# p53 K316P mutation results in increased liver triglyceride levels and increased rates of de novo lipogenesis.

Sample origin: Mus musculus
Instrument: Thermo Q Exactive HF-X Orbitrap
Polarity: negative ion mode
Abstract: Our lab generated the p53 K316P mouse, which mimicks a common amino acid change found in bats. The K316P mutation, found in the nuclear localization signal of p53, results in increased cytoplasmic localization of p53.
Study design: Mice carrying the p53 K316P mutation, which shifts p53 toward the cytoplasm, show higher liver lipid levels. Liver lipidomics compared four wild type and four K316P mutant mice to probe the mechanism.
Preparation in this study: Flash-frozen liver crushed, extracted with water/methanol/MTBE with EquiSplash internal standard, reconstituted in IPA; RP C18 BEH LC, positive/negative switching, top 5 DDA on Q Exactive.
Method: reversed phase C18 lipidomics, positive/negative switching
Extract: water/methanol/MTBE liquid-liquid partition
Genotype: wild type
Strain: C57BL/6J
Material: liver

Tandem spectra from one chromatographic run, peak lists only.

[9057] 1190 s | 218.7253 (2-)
78.258 <43>
80.565 <48>
92.703 <43>
96.960 <41>
132.990 <74>
133.024 <46>
147.028 <41>
154.993 <53>
155.322 <40>
170.986 <55>
178.993 <58>
190.987 <78>
198.982 <100>
199.000 <76>

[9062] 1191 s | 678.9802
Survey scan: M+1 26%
61.000 <35>
61.003 <17>
80.008 <16>
166.992 <100>
377.264 <17>
602.750 <18>
646.727 <20>
678.981 <20>

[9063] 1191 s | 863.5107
61.003 <94>
91.061 <37>
152.141 <40>
173.038 <40>
191.123 <40>
213.014 <100>

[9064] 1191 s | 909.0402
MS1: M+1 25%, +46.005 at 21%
80.924 <84>
89.318 <98>
101.159 <83>
108.328 <77>
116.038 <82>
299.982 <100>

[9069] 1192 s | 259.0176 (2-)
101.763 <1>
142.992 <2>
143.011 <11>
146.938 <1>
163.017 <1>
189.015 <2>
192.989 <2>
211.016 <3>
213.014 <26>
217.890 <4>
218.990 <2>
239.011 <6>
257.005 <2>
259.018 <100>

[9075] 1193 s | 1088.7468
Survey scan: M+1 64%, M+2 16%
143.118 <41>
186.125 <53>
197.129 <100>
256.203 <46>
289.695 <30>
893.607 <41>
1088.751 <46>

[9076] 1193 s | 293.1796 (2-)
59.773 <2>
60.710 <3>
93.192 <2>
96.959 <53>
108.990 <2>
193.159 <3>
217.299 <4>
229.029 <3>
252.991 <3>
293.179 <100>

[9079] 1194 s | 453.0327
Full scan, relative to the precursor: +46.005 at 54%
51.385 <9>
54.514 <8>
60.835 <9>
60.839 <18>
84.715 <9>
91.601 <9>
118.632 <9>
143.011 <18>
213.014 <40>
215.550 <17>
215.578 <46>
453.033 <100>

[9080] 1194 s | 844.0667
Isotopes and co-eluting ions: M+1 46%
60.747 <33>
113.378 <22>
202.755 <22>
216.662 <100>
548.731 <25>
592.608 <28>
689.914 <22>

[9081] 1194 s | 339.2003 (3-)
98.399 <4>
146.529 <3>
162.027 <3>
216.641 <13>
259.942 <4>
275.248 <4>
318.981 <6>
328.125 <4>
339.200 <100>
422.795 <4>
458.120 <4>
756.931 <5>
796.888 <4>
902.579 <4>

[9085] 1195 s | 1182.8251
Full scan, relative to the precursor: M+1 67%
146.005 <36>
217.140 <79>
243.809 <37>
261.143 <37>
628.718 <34>
718.105 <45>
1182.820 <100>

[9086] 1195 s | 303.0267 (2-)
60.881 <29>
61.659 <14>
77.467 <12>
90.876 <13>
108.876 <12>
215.288 <100>
217.779 <14>
257.022 <97>
259.793 <14>
282.980 <18>

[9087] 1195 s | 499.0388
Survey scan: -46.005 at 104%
54.964 <13>
215.276 <100>
245.936 <12>
247.998 <16>
302.229 <21>
361.741 <14>
378.005 <17>
453.032 <77>
454.273 <14>

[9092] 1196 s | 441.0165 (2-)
54.171 <6>
55.149 <7>
55.247 <8>
60.998 <8>
61.001 <9>
61.141 <7>
87.019 <7>
106.419 <7>
215.663 <20>
302.191 <11>
389.053 <8>
421.056 <9>
423.897 <7>
441.016 <100>

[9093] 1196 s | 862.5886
60.998 <100>
65.881 <41>
158.094 <43>
189.051 <42>
213.015 <79>
313.681 <48>

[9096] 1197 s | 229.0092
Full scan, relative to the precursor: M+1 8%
215.080 <1>
229.009 <100>

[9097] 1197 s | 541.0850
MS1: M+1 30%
60.916 <39>
87.996 <15>
213.013 <57>
215.055 <38>
215.081 <100>
347.288 <19>
497.097 <85>

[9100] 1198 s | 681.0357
61.003 <90>
148.909 <53>
335.352 <52>
350.690 <47>
467.088 <54>
681.037 <100>

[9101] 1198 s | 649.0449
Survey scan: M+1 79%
55.087 <10>
61.000 <23>
61.004 <12>
61.905 <12>
65.911 <11>
649.046 <100>

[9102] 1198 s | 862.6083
60.998 <78>
61.001 <40>
102.863 <43>
109.126 <49>
131.899 <48>
186.778 <49>
213.015 <100>
259.901 <44>
531.727 <50>
614.014 <52>
705.622 <44>

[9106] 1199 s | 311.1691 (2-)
60.725 <2>
136.909 <2>
162.860 <1>
170.919 <1>
183.012 <8>
184.020 <2>
186.599 <1>
217.016 <6>
217.036 <1>
233.853 <1>
285.511 <1>
290.988 <4>
311.169 <100>

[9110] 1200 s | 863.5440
60.996 <60>
61.000 <100>
213.014 <72>
453.253 <50>
510.276 <48>
702.747 <68>
